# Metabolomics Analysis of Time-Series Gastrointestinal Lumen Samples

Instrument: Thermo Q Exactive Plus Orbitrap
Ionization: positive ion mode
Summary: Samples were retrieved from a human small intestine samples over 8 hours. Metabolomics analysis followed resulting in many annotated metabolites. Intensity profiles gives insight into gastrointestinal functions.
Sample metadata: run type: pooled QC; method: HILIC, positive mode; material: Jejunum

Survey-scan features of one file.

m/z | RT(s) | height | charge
392.2185 | 71 | 4.3e5 | 1
295.2274 | 71 | 2.7e5 | -
372.3478 | 71 | 8.0e5 | 1
201.1602 | 71 | 3.9e5 | -
498.2915 | 71 | 3.8e5 | -
417.4058 | 71 | 3.7e5 | -
309.2276 | 71 | 3.3e5 | -
74.0965 | 72 | 2.3e6 | -
283.0964 | 72 | 8.0e5 | -
327.2649 | 72 | 4.8e5 | -
210.0073 | 72 | 4.6e5 | -
260.0207 | 72 | 3.0e5 | -
113.0235 | 72 | 2.7e5 | -
130.0501 | 72 | 2.7e5 | -
251.1858 | 72 | 2.4e6 | 1
336.0754 | 72 | 1.4e6 | -
186.1492 | 72 | 1.2e6 | 1
101.0792 | 72 | 5.4e5 | -
231.2070 | 72 | 3.5e5 | -
364.1068 | 72 | 2.3e5 | -
242.1756 | 72 | 5.0e5 | -
471.3802 | 72 | 4.9e5 | -
227.1644 | 72 | 3.4e5 | -
303.1346 | 72 | 2.7e5 | -
188.1284 | 72 | 2.6e5 | -
394.1328 | 72 | 2.3e5 | -
347.1608 | 73 | 1.4e6 | 1
152.1284 | 73 | 6.1e5 | -
363.2625 | 73 | 3.5e5 | -
196.1190 | 73 | 3.3e5 | -
367.0127 | 73 | 3.3e5 | -
542.3181 | 73 | 2.6e5 | -
179.0919 | 73 | 2.6e5 | -
216.1960 | 73 | 2.4e5 | -
111.0919 | 73 | 2.0e6 | 1
229.1439 | 73 | 3.7e5 | -
73.0649 | 73 | 3.1e5 | -
217.1914 | 74 | 1.3e6 | 1
109.1014 | 74 | 9.7e5 | 1
240.1447 | 74 | 6.5e5 | -
155.1069 | 74 | 6.1e5 | -
214.1455 | 74 | 5.6e5 | -
231.0941 | 74 | 4.5e5 | 1
223.1182 | 74 | 4.1e5 | -
232.1911 | 74 | 2.3e5 | -
94.0653 | 75 | 1.2e6 | -
287.1396 | 75 | 3.8e5 | -
74.0965 | 75 | 2.2e6 | -
77.0387 | 76 | 1.6e6 | 1
114.0916 | 76 | 2.5e6 | 1
158.1178 | 76 | 1.3e6 | 1
135.1018 | 76 | 1.0e6 | -
60.0447 | 76 | 8.1e5 | -
368.1170 | 76 | 4.3e5 | -
203.1759 | 76 | 2.9e5 | -
237.1703 | 76 | 2.3e5 | -
74.0965 | 77 | 2.2e6 | -
210.1706 | 77 | 5.4e5 | -
95.0857 | 77 | 5.3e5 | -
103.0059 | 77 | 4.8e5 | -
117.0912 | 77 | 2.7e5 | -
196.0853 | 77 | 2.6e5 | -
141.0913 | 77 | 2.5e5 | -
193.1440 | 77 | 1.9e6 | 1
238.2018 | 77 | 6.6e5 | -
252.0543 | 78 | 3.2e5 | -
218.1182 | 78 | 2.8e5 | -
261.2543 | 78 | 4.9e5 | 1
684.3445 | 78 | 2.2e5 | -
144.9824 | 78 | 1.1e6 | -
383.0074 | 78 | 4.1e5 | 1
165.1126 | 78 | 2.4e5 | -
124.0395 | 78 | 2.2e5 | -
74.0965 | 79 | 2.3e6 | -
434.0759 | 79 | 1.2e6 | 1
451.1025 | 79 | 5.6e5 | 1
88.1122 | 79 | 8.6e5 | -
214.1482 | 79 | 6.0e5 | -
462.1073 | 79 | 2.6e5 | -
60.0447 | 80 | 7.3e5 | -
417.0492 | 80 | 5.9e5 | 1
209.1387 | 80 | 3.8e5 | -
117.1024 | 80 | 2.5e5 | -
226.1656 | 80 | 2.2e5 | -
74.0965 | 80 | 2.3e6 | -
404.1743 | 80 | 3.0e5 | -
418.1902 | 80 | 2.7e5 | -
230.1755 | 80 | 2.2e5 | -
272.2226 | 80 | 2.3e6 | 1
254.2120 | 80 | 9.6e5 | 1
88.1122 | 80 | 9.4e5 | -
317.2805 | 80 | 7.5e5 | -
202.1807 | 80 | 3.5e5 | -
135.1018 | 81 | 8.8e5 | -
597.2717 | 81 | 6.2e5 | -
226.0537 | 81 | 6.2e5 | -
271.1117 | 81 | 2.3e5 | -
146.0637 | 81 | 1.5e6 | 1
354.1191 | 81 | 9.2e5 | 1
337.0923 | 81 | 5.0e5 | -
211.1444 | 81 | 2.2e5 | -
144.0658 | 82 | 7.5e5 | -
163.0392 | 82 | 4.5e5 | -
209.0927 | 82 | 4.3e5 | -
92.0370 | 82 | 2.2e5 | -
468.2448 | 82 | 9.7e5 | 1
110.0602 | 82 | 8.5e5 | -
293.0443 | 82 | 5.4e5 | -
496.2760 | 82 | 4.5e5 | 1
144.1022 | 82 | 2.9e5 | -
276.0178 | 82 | 2.7e5 | -
303.2648 | 82 | 2.5e5 | -
135.1017 | 83 | 9.9e5 | -
258.2071 | 83 | 8.3e5 | 1
240.1962 | 83 | 4.3e5 | -
84.0809 | 83 | 2.6e5 | -
273.2181 | 83 | 2.5e5 | -
248.0228 | 83 | 2.4e6 | -
265.0495 | 83 | 1.0e6 | -
214.1019 | 83 | 9.0e5 | -
168.0658 | 83 | 5.4e5 | -
293.0806 | 83 | 3.4e5 | -
259.0718 | 83 | 3.1e5 | -
441.3692 | 83 | 2.3e5 | -
102.1279 | 83 | 1.4e6 | -
451.1027 | 83 | 3.7e5 | -
105.0449 | 83 | 2.4e5 | -
77.0387 | 84 | 1.6e6 | 1
214.0329 | 84 | 7.0e5 | -
188.1647 | 84 | 2.9e5 | -
134.0603 | 84 | 2.6e5 | -
214.0709 | 84 | 2.3e5 | -
374.1274 | 84 | 3.0e5 | -
198.1771 | 84 | 2.5e5 | -
162.0552 | 85 | 1.1e6 | -
180.1750 | 85 | 5.5e5 | -
208.1702 | 85 | 5.0e5 | -
61.0465 | 85 | 4.5e5 | -
242.0125 | 85 | 4.5e5 | -
61.0473 | 85 | 2.7e5 | -
245.1754 | 85 | 2.5e5 | -
181.1591 | 85 | 2.2e5 | -
135.1018 | 85 | 1.1e6 | -
266.1732 | 85 | 1.1e6 | 1
134.0636 | 85 | 3.5e5 | -
163.1484 | 85 | 2.3e5 | -
198.0589 | 86 | 3.4e5 | -
428.1017 | 86 | 2.2e5 | -
74.0965 | 86 | 2.2e6 | -
322.1673 | 86 | 8.9e5 | -
422.0761 | 86 | 5.0e5 | 1
201.0762 | 86 | 4.0e5 | -
370.0962 | 86 | 3.4e5 | 1
294.1356 | 86 | 2.6e5 | -
109.0286 | 86 | 6.1e5 | -
246.1340 | 86 | 4.5e5 | -
218.1024 | 86 | 4.2e5 | -
116.0167 | 87 | 4.0e5 | -
101.0792 | 88 | 6.4e5 | -
438.3585 | 88 | 4.1e5 | -
184.1701 | 88 | 2.3e5 | -
412.2448 | 88 | 5.0e5 | 1
252.1577 | 88 | 4.2e5 | -
451.1026 | 88 | 3.0e5 | -
457.3025 | 88 | 2.8e5 | -
214.1458 | 89 | 6.1e5 | -
214.0743 | 89 | 5.1e5 | -
124.0872 | 89 | 4.5e5 | -
321.1451 | 90 | 2.5e5 | -
74.0965 | 90 | 2.0e6 | -
277.0859 | 90 | 1.6e6 | 1
322.1436 | 90 | 1.0e6 | 1
254.0098 | 90 | 7.4e5 | -
260.0228 | 90 | 5.2e5 | -
124.0759 | 90 | 5.0e5 | -
180.0659 | 90 | 4.7e5 | -
163.0392 | 90 | 3.3e5 | -
369.1189 | 90 | 2.9e5 | -
169.0975 | 90 | 2.8e5 | -
449.0753 | 90 | 2.7e5 | -
302.1029 | 90 | 2.2e5 | -
217.1074 | 90 | 1.1e6 | -
110.0602 | 90 | 9.2e5 | -
319.1293 | 90 | 7.3e5 | 1
280.1760 | 90 | 7.1e5 | -
235.1179 | 90 | 7.0e5 | -
266.0811 | 90 | 6.2e5 | -
170.1542 | 90 | 4.3e5 | -
227.0916 | 90 | 2.2e5 | -
465.3040 | 91 | 1.1e6 | -
453.3695 | 91 | 1.0e6 | -
593.3344 | 91 | 9.1e5 | -
348.2751 | 91 | 7.2e5 | -
289.1189 | 91 | 6.2e5 | 1
347.1610 | 91 | 4.8e5 | -
195.1136 | 91 | 3.4e5 | -
448.0919 | 91 | 3.2e5 | -
599.2870 | 91 | 2.4e6 | 1
202.1442 | 91 | 2.3e6 | -
247.2022 | 91 | 1.6e6 | -
